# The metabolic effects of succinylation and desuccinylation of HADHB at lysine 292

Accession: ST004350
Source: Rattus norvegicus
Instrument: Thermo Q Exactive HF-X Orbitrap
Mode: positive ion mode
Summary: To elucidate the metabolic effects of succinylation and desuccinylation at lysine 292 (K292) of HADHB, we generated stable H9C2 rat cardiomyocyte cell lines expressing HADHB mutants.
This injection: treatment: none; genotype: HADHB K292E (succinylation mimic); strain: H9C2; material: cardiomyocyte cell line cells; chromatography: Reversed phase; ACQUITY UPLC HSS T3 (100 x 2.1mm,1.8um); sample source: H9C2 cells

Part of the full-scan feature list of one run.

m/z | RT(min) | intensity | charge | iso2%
284.2949 | 6.23 | 9.2e5 | - | -
406.2939 | 6.23 | 8.3e5 | - | -
279.1949 | 6.23 | 8.2e5 | - | -
274.1843 | 6.24 | 7.0e6 | - | -
338.1766 | 6.24 | 2.4e6 | 2 | -
372.2430 | 6.24 | 1.6e6 | - | -
202.9697 | 6.24 | 1.4e6 | - | -
532.3075 | 6.24 | 9.4e5 | - | -
524.3001 | 6.25 | 6.8e6 | - | -
707.5424 | 6.25 | 6.0e6 | - | -
369.3518 | 6.25 | 2.8e6 | - | -
467.3320 | 6.25 | 2.0e6 | - | -
311.1860 | 6.25 | 1.6e6 | - | -
343.7865 | 6.25 | 1.2e6 | - | -
764.5236 | 6.25 | 1.2e6 | - | -
258.2796 | 6.27 | 6.2e6 | 1 | -
339.2904 | 6.27 | 2.6e6 | - | -
166.1230 | 6.27 | 1.1e6 | - | -
526.3162 | 6.28 | 5.7e6 | - | -
231.1379 | 6.28 | 5.2e6 | - | -
251.0001 | 6.28 | 4.0e6 | - | -
249.1491 | 6.28 | 3.0e6 | - | -
252.9972 | 6.28 | 2.8e6 | - | -
458.2089 | 6.28 | 1.6e6 | - | -
362.3072 | 6.28 | 1.5e6 | - | -
676.5398 | 6.28 | 1.2e6 | - | -
332.9994 | 6.28 | 1.2e6 | - | -
277.2167 | 6.28 | 1.1e6 | - | -
349.2370 | 6.28 | 1.0e6 | - | -
387.2898 | 6.28 | 9.1e5 | - | -
331.0020 | 6.29 | 9.3e6 | - | -
147.0805 | 6.29 | 6.2e6 | - | -
302.2156 | 6.29 | 2.4e6 | - | -
610.3151 | 6.29 | 2.4e6 | - | -
277.1783 | 6.29 | 2.2e6 | - | -
527.3132 | 6.29 | 1.7e6 | - | -
742.5324 | 6.29 | 1.6e6 | - | -
112.8959 | 6.29 | 1.5e6 | - | -
798.5944 | 6.29 | 1.3e6 | - | -
341.2791 | 6.29 | 1.2e6 | - | -
155.1068 | 6.29 | 1.1e6 | - | -
239.1057 | 6.29 | 1.0e6 | - | -
81.5073 | 6.29 | 8.1e5 | - | -
295.2605 | 6.30 | 5.4e6 | 1 | -
255.1951 | 6.30 | 5.2e6 | - | -
361.2992 | 6.30 | 4.3e6 | - | -
368.1106 | 6.30 | 3.8e6 | - | -
212.2012 | 6.30 | 2.8e6 | - | -
341.3056 | 6.30 | 2.2e6 | - | -
235.1332 | 6.30 | 2.2e6 | - | -
438.3522 | 6.30 | 2.1e6 | - | -
295.2278 | 6.30 | 1.7e6 | - | -
826.6398 | 6.30 | 1.6e6 | - | -
272.2216 | 6.30 | 1.6e6 | - | -
316.2864 | 6.30 | 1.3e6 | - | -
225.1489 | 6.30 | 1.0e6 | - | -
400.2691 | 6.30 | 8.7e5 | - | -
205.1590 | 6.30 | 7.9e5 | - | -
453.1884 | 6.32 | 4.2e6 | - | -
309.2054 | 6.32 | 1.6e6 | - | -
299.2579 | 6.32 | 1.3e6 | - | -
201.1488 | 6.32 | 1.2e6 | - | -
148.0607 | 6.32 | 1.1e6 | - | -
249.1852 | 6.32 | 1.1e6 | - | -
207.1747 | 6.32 | 8.6e5 | - | -
237.1842 | 6.33 | 5.6e6 | - | -
480.3077 | 6.33 | 5.2e6 | 1 | -
279.1227 | 6.33 | 3.0e6 | - | -
229.0863 | 6.33 | 2.5e6 | - | -
781.5498 | 6.33 | 2.2e6 | - | -
213.1852 | 6.33 | 2.0e6 | - | -
527.3197 | 6.33 | 1.8e6 | - | -
245.7338 | 6.33 | 1.6e6 | - | -
108.0449 | 6.33 | 1.2e6 | - | -
191.1798 | 6.33 | 9.2e5 | - | -
448.2319 | 6.34 | 6.6e6 | 1 | -
195.1379 | 6.34 | 5.6e6 | - | -
387.1924 | 6.34 | 3.1e6 | - | -
219.1379 | 6.34 | 2.8e6 | - | -
252.2686 | 6.34 | 2.2e6 | - | -
352.1758 | 6.34 | 1.9e6 | - | -
146.0964 | 6.34 | 1.6e6 | - | -
315.1426 | 6.34 | 1.5e6 | - | -
426.2614 | 6.35 | 6.1e6 | - | -
528.3086 | 6.35 | 3.4e6 | - | -
413.1952 | 6.35 | 2.0e6 | - | -
291.2529 | 6.35 | 1.7e6 | - | -
264.2679 | 6.35 | 1.5e6 | - | -
105.0703 | 6.37 | 7.8e6 | - | -
490.2899 | 6.37 | 4.3e6 | - | -
274.1446 | 6.37 | 3.7e6 | - | -
769.5635 | 6.37 | 3.3e6 | - | -
420.3413 | 6.37 | 2.5e6 | - | -
107.0494 | 6.37 | 2.0e6 | - | -
276.2329 | 6.37 | 1.9e6 | - | -
77.5397 | 6.37 | 1.8e6 | - | -
117.0785 | 6.37 | 1.3e6 | - | -
487.2970 | 6.37 | 1.2e6 | - | -
338.1962 | 6.38 | 6.0e6 | 1 | -
714.4948 | 6.38 | 5.5e6 | - | -
733.6210 | 6.38 | 5.0e6 | - | -
103.8047 | 6.38 | 2.3e6 | - | -
106.0656 | 6.38 | 2.1e6 | - | -
89.0602 | 6.38 | 1.8e6 | - | -
775.5337 | 6.38 | 1.8e6 | - | -
117.0744 | 6.38 | 1.7e6 | - | -
176.1066 | 6.38 | 1.3e6 | - | -
175.8973 | 6.38 | 1.2e6 | - | -
127.1118 | 6.38 | 1.2e6 | - | -
453.1653 | 6.39 | 9.9e6 | 1 | -
846.4438 | 6.39 | 9.2e6 | 1 | -
118.0653 | 6.39 | 8.6e6 | - | -
115.0544 | 6.39 | 6.7e6 | - | -
272.2953 | 6.39 | 6.6e6 | - | -
299.1491 | 6.39 | 6.5e6 | - | -
117.0703 | 6.39 | 5.6e6 | - | -
214.2533 | 6.39 | 5.1e6 | - | -
103.8003 | 6.39 | 4.0e6 | - | -
161.0596 | 6.39 | 3.9e6 | - | -
295.1187 | 6.39 | 3.2e6 | - | -
359.2587 | 6.39 | 3.0e6 | - | -
294.1015 | 6.39 | 2.7e6 | - | -
544.3406 | 6.39 | 2.5e6 | - | -
338.3420 | 6.39 | 2.1e6 | - | -
759.6341 | 6.39 | 1.9e6 | - | -
786.5110 | 6.39 | 1.8e6 | - | -
113.0350 | 6.39 | 1.7e6 | - | -
120.1021 | 6.39 | 1.6e6 | - | -
627.5378 | 6.39 | 1.6e6 | - | -
263.1281 | 6.39 | 1.5e6 | - | -
144.0809 | 6.39 | 1.5e6 | - | -
108.0575 | 6.39 | 1.3e6 | - | -
111.0441 | 6.39 | 9.9e5 | - | -
256.2265 | 6.40 | 8.1e6 | - | -
132.0811 | 6.40 | 3.2e6 | - | -
93.0704 | 6.40 | 1.8e6 | - | -
311.1887 | 6.40 | 1.3e6 | - | -
140.0684 | 6.40 | 1.2e6 | - | -
121.1014 | 6.42 | 4.3e6 | - | -
252.1225 | 6.42 | 3.3e6 | - | -
267.1583 | 6.42 | 2.2e6 | - | -
103.0547 | 6.42 | 1.9e6 | - | -
81.5072 | 6.42 | 1.2e6 | - | -
434.2442 | 6.43 | 6.0e6 | - | -
358.3683 | 6.43 | 5.3e6 | 1 | -
738.5411 | 6.43 | 3.0e6 | - | -
295.1898 | 6.43 | 2.3e6 | - | -
239.1063 | 6.43 | 1.9e6 | - | -
120.0811 | 6.43 | 1.6e6 | - | -
125.0961 | 6.44 | 6.4e6 | - | -
268.2274 | 6.44 | 5.9e6 | - | -
794.6000 | 6.44 | 5.8e6 | 1 | 41
291.2434 | 6.44 | 5.2e6 | - | -
208.2059 | 6.44 | 3.6e6 | - | -
279.2317 | 6.44 | 3.1e6 | - | -
723.5197 | 6.44 | 2.8e6 | - | -
151.1480 | 6.44 | 2.2e6 | - | -
790.5400 | 6.44 | 2.0e6 | - | -
123.0680 | 6.44 | 1.8e6 | - | -
239.2010 | 6.44 | 1.6e6 | - | -
353.2464 | 6.45 | 3.8e6 | - | -
149.1324 | 6.45 | 3.5e6 | - | -
692.5642 | 6.45 | 2.6e6 | - | -
313.2361 | 6.45 | 1.8e6 | - | -
221.1897 | 6.45 | 1.7e6 | - | -
335.2790 | 6.45 | 1.5e6 | - | -
78.5028 | 6.45 | 1.2e6 | - | -
297.2421 | 6.47 | 6.6e6 | 1 | -
129.1277 | 6.47 | 2.7e6 | - | -
355.0701 | 6.47 | 1.9e6 | - | -
227.1264 | 6.47 | 1.5e6 | - | -
284.2949 | 6.48 | 4.3e6 | - | -
307.2472 | 6.48 | 3.1e6 | - | -
311.2579 | 6.48 | 2.8e6 | - | -
476.2771 | 6.48 | 2.7e6 | - | -
111.1171 | 6.48 | 2.4e6 | - | -
497.3402 | 6.48 | 2.2e6 | - | -
257.1000 | 6.48 | 1.7e6 | - | -
412.3255 | 6.49 | 9.9e6 | 1 | -
753.5590 | 6.49 | 7.4e6 | - | -
219.1746 | 6.49 | 6.5e6 | - | -
373.2547 | 6.49 | 6.1e6 | - | -
702.5532 | 6.49 | 6.1e6 | - | -
256.2638 | 6.49 | 4.4e6 | - | -
456.3521 | 6.49 | 3.8e6 | - | -
410.2663 | 6.49 | 3.1e6 | - | -
707.5961 | 6.49 | 2.8e6 | - | -
198.1856 | 6.49 | 2.5e6 | - | -
417.2815 | 6.49 | 2.5e6 | - | -
324.2739 | 6.49 | 2.5e6 | - | -
395.3012 | 6.49 | 2.4e6 | - | -
175.0751 | 6.49 | 2.4e6 | - | -
203.1796 | 6.49 | 2.2e6 | - | -
190.1413 | 6.49 | 2.1e6 | - | -
500.3783 | 6.49 | 2.1e6 | - | -
703.6523 | 6.49 | 2.0e6 | - | -
730.6013 | 6.49 | 2.0e6 | - | -
338.2162 | 6.49 | 1.8e6 | - | -
398.3253 | 6.50 | 8.0e6 | 1 | -
203.0705 | 6.50 | 6.8e6 | - | -
468.3447 | 6.50 | 5.6e6 | 1 | -
770.5729 | 6.50 | 3.7e6 | 1 | -
525.3043 | 6.50 | 2.9e6 | - | -
340.3568 | 6.50 | 2.2e6 | - | -
761.6723 | 6.50 | 2.0e6 | - | -
123.5830 | 6.50 | 2.0e6 | - | -
256.2995 | 6.50 | 1.8e6 | - | -
125.0000 | 6.50 | 1.5e6 | - | -
146.0187 | 6.50 | 1.5e6 | - | -
329.2298 | 6.50 | 1.3e6 | - | -
351.2729 | 6.52 | 5.6e6 | - | -
79.9903 | 6.52 | 2.3e6 | - | -
749.5982 | 6.52 | 1.8e6 | - | -
101.0715 | 6.52 | 1.6e6 | - | -
259.1671 | 6.52 | 1.5e6 | - | -
89.5072 | 6.52 | 1.4e6 | - | -
776.5527 | 6.53 | 8.7e6 | 1 | -
317.1894 | 6.53 | 7.0e6 | - | -
352.3217 | 6.53 | 3.8e6 | - | -
700.5269 | 6.53 | 2.4e6 | - | -
370.2228 | 6.53 | 2.3e6 | - | -
176.0830 | 6.53 | 1.3e6 | - | -
487.2970 | 6.53 | 1.3e6 | - | -
227.2010 | 6.54 | 3.6e6 | - | -
123.5780 | 6.54 | 2.7e6 | - | -
678.5087 | 6.54 | 2.1e6 | - | -
327.3380 | 6.54 | 1.8e6 | - | -
328.3209 | 6.54 | 1.8e6 | - | -
437.2271 | 6.54 | 1.5e6 | - | -
748.5227 | 6.55 | 9.8e6 | 1 | -
773.5889 | 6.55 | 8.1e6 | - | -
768.5561 | 6.55 | 7.9e6 | - | -
516.3041 | 6.55 | 7.3e6 | - | -
105.0426 | 6.55 | 6.0e6 | - | -
437.3204 | 6.55 | 5.1e6 | - | -
778.5733 | 6.55 | 5.0e6 | 1 | -
777.5664 | 6.55 | 4.0e6 | - | -
318.1923 | 6.55 | 4.0e6 | - | -
337.2737 | 6.55 | 2.5e6 | - | -
78.1761 | 6.55 | 2.4e6 | - | -
314.3047 | 6.55 | 1.8e6 | - | -
323.1455 | 6.55 | 1.6e6 | - | -
109.0653 | 6.55 | 1.6e6 | - | -
120.9663 | 6.55 | 1.4e6 | - | -
115.0756 | 6.55 | 1.3e6 | - | -
386.3270 | 6.57 | 5.4e6 | - | -
813.6178 | 6.57 | 4.6e6 | - | -
440.2774 | 6.57 | 2.5e6 | - | -
301.1646 | 6.57 | 2.3e6 | - | -
269.1388 | 6.57 | 1.9e6 | - | -
237.1118 | 6.57 | 1.6e6 | - | -
110.0604 | 6.57 | 1.5e6 | - | -
385.2733 | 6.58 | 8.7e6 | - | -
726.5384 | 6.58 | 7.3e6 | 1 | -
525.3750 | 6.58 | 6.4e6 | - | -
343.2924 | 6.58 | 6.0e6 | - | -
774.5377 | 6.58 | 4.6e6 | - | -
195.1379 | 6.58 | 3.8e6 | - | -
359.2910 | 6.58 | 3.6e6 | - | -
342.2865 | 6.58 | 2.0e6 | - | -
275.2010 | 6.58 | 1.9e6 | - | -
339.2896 | 6.58 | 1.8e6 | - | -
703.6323 | 6.58 | 1.7e6 | - | -
86.0603 | 6.58 | 1.6e6 | - | -
78.2873 | 6.58 | 1.6e6 | - | -
439.3219 | 6.58 | 1.5e6 | - | -
313.2365 | 6.58 | 1.5e6 | - | -
572.3365 | 6.59 | 6.3e6 | - | -
380.3189 | 6.59 | 5.9e6 | - | -
722.5048 | 6.59 | 5.1e6 | - | -
231.1379 | 6.59 | 2.1e6 | - | -
219.2048 | 6.59 | 1.8e6 | - | -
429.1914 | 6.59 | 1.6e6 | - | -
717.5940 | 6.60 | 8.2e6 | - | -
806.5640 | 6.60 | 7.5e6 | 1 | -
729.5895 | 6.60 | 7.2e6 | - | -
834.5944 | 6.60 | 7.2e6 | 1 | -
768.5904 | 6.60 | 7.0e6 | - | -
690.5583 | 6.60 | 5.1e6 | - | -
770.5729 | 6.60 | 4.0e6 | - | -
219.1014 | 6.60 | 3.0e6 | - | -
194.1540 | 6.60 | 2.9e6 | - | -
84.5107 | 6.60 | 2.9e6 | - | -
728.5599 | 6.60 | 2.9e6 | - | -
723.5197 | 6.60 | 2.8e6 | - | -
798.5944 | 6.60 | 2.6e6 | - | -
804.5509 | 6.60 | 2.0e6 | - | -
269.1744 | 6.60 | 2.0e6 | - | -
833.5847 | 6.60 | 1.8e6 | - | -
757.6266 | 6.60 | 1.6e6 | - | -
80.9485 | 6.60 | 1.4e6 | - | -
183.1344 | 6.60 | 1.3e6 | - | -
249.1840 | 6.60 | 1.0e6 | - | -
774.6051 | 6.62 | 9.5e6 | 1 | -
374.3640 | 6.62 | 7.9e6 | 1 | -
689.5623 | 6.62 | 7.2e6 | - | -
748.5966 | 6.62 | 7.2e6 | - | -
84.5074 | 6.62 | 5.9e6 | - | -
766.5700 | 6.62 | 5.4e6 | 1 | -
745.5608 | 6.62 | 4.5e6 | - | -
362.2785 | 6.62 | 3.9e6 | - | -
837.6170 | 6.62 | 3.6e6 | 1 | -
234.1856 | 6.62 | 3.3e6 | - | -
755.5378 | 6.62 | 2.8e6 | - | -
201.1640 | 6.62 | 2.3e6 | - | -
295.2271 | 6.62 | 2.3e6 | - | -
81.3961 | 6.62 | 2.3e6 | - | -
78.2850 | 6.62 | 2.2e6 | - | -
81.5049 | 6.62 | 1.9e6 | - | -
609.5237 | 6.62 | 1.8e6 | - | -
125.0000 | 6.62 | 1.6e6 | - | -
190.4010 | 6.62 | 1.0e6 | - | -
701.5600 | 6.63 | 7.1e6 | - | -
238.0353 | 6.63 | 6.8e6 | - | -
147.0804 | 6.63 | 5.6e6 | - | -
792.5861 | 6.63 | 4.7e6 | - | -
209.1533 | 6.63 | 4.5e6 | - | -
78.1734 | 6.63 | 4.4e6 | - | -
81.3930 | 6.63 | 4.4e6 | - | -
181.1223 | 6.63 | 3.4e6 | - | -
692.5642 | 6.63 | 3.4e6 | - | -
835.6814 | 6.63 | 3.1e6 | - | -
742.5758 | 6.63 | 2.9e6 | - | -
84.6191 | 6.63 | 2.8e6 | - | -
484.2832 | 6.63 | 2.8e6 | - | -
105.0827 | 6.63 | 2.4e6 | - | -
548.2744 | 6.63 | 2.3e6 | - | -
84.6221 | 6.63 | 2.1e6 | - | -
159.1169 | 6.63 | 2.0e6 | - | -
177.1272 | 6.63 | 1.9e6 | - | -
190.1505 | 6.63 | 1.9e6 | - | -
105.0868 | 6.63 | 1.9e6 | - | -
84.2867 | 6.63 | 1.8e6 | - | -
81.6173 | 6.63 | 1.7e6 | - | -
349.2372 | 6.63 | 1.6e6 | - | -
373.2964 | 6.63 | 1.3e6 | - | -
189.6382 | 6.63 | 1.2e6 | - | -
81.7288 | 6.63 | 1.2e6 | - | -
744.5893 | 6.64 | 9.3e6 | 1 | -
780.5507 | 6.64 | 9.3e6 | 1 | -
716.5674 | 6.64 | 8.8e6 | - | -
794.6055 | 6.64 | 8.5e6 | 1 | 43
252.1587 | 6.64 | 6.8e6 | - | -
763.5965 | 6.64 | 6.0e6 | - | -
461.3689 | 6.64 | 5.7e6 | 1 | -
731.5457 | 6.64 | 4.7e6 | - | -
228.2687 | 6.64 | 3.4e6 | - | -
460.3606 | 6.64 | 3.4e6 | - | -
84.2837 | 6.64 | 3.0e6 | - | -
818.5982 | 6.64 | 2.7e6 | - | -
566.3209 | 6.64 | 2.6e6 | - | -
467.3320 | 6.64 | 2.2e6 | - | -
130.0819 | 6.64 | 2.0e6 | - | -
130.0868 | 6.64 | 1.7e6 | - | -
87.5100 | 6.64 | 1.6e6 | - | -
775.5337 | 6.64 | 1.6e6 | - | -
190.3926 | 6.64 | 1.6e6 | - | -
109.5895 | 6.64 | 1.2e6 | - | -
87.5126 | 6.64 | 1.1e6 | - | -
84.3979 | 6.64 | 1.1e6 | - | -
223.0639 | 6.65 | 9.9e6 | - | -
744.5566 | 6.65 | 7.4e6 | - | -
297.0825 | 6.65 | 6.3e6 | - | -
327.2970 | 6.65 | 6.2e6 | 1 | -
436.2816 | 6.65 | 4.1e6 | - | -
437.3456 | 6.65 | 3.7e6 | - | -
326.2921 | 6.65 | 3.2e6 | - | -
874.6907 | 6.65 | 3.1e6 | - | -
705.5296 | 6.65 | 2.9e6 | - | -
87.3982 | 6.65 | 2.7e6 | - | -
691.5576 | 6.65 | 2.3e6 | - | -
480.3455 | 6.65 | 2.2e6 | - | -
175.8897 | 6.65 | 1.6e6 | - | -
109.5858 | 6.65 | 1.4e6 | - | -
90.0651 | 6.65 | 1.3e6 | - | -
78.5051 | 6.65 | 9.4e5 | - | -
387.2903 | 6.67 | 7.9e6 | - | -
832.5781 | 6.67 | 3.6e6 | - | -
510.3912 | 6.67 | 3.1e6 | - | -
676.5398 | 6.67 | 3.0e6 | - | -
793.5910 | 6.67 | 2.6e6 | - | -
290.1944 | 6.67 | 2.4e6 | - | -
412.3425 | 6.67 | 2.3e6 | - | -
455.3790 | 6.67 | 2.1e6 | - | -
87.4013 | 6.67 | 1.8e6 | - | -
502.2459 | 6.67 | 1.7e6 | - | -
125.5705 | 6.67 | 1.6e6 | - | -
84.3954 | 6.67 | 1.6e6 | - | -
81.6197 | 6.67 | 1.4e6 | - | -
78.5028 | 6.67 | 1.4e6 | - | -
253.1615 | 6.68 | 8.3e6 | - | -
836.6167 | 6.68 | 6.6e6 | - | -
133.1016 | 6.68 | 3.7e6 | - | -
273.1701 | 6.68 | 2.0e6 | - | -
339.3376 | 6.69 | 7.0e6 | - | -
372.2930 | 6.69 | 5.5e6 | - | -
466.2928 | 6.69 | 4.3e6 | - | -
346.3329 | 6.69 | 2.9e6 | - | -
241.2274 | 6.69 | 2.6e6 | - | -
270.3148 | 6.70 | 9.7e6 | 1 | -
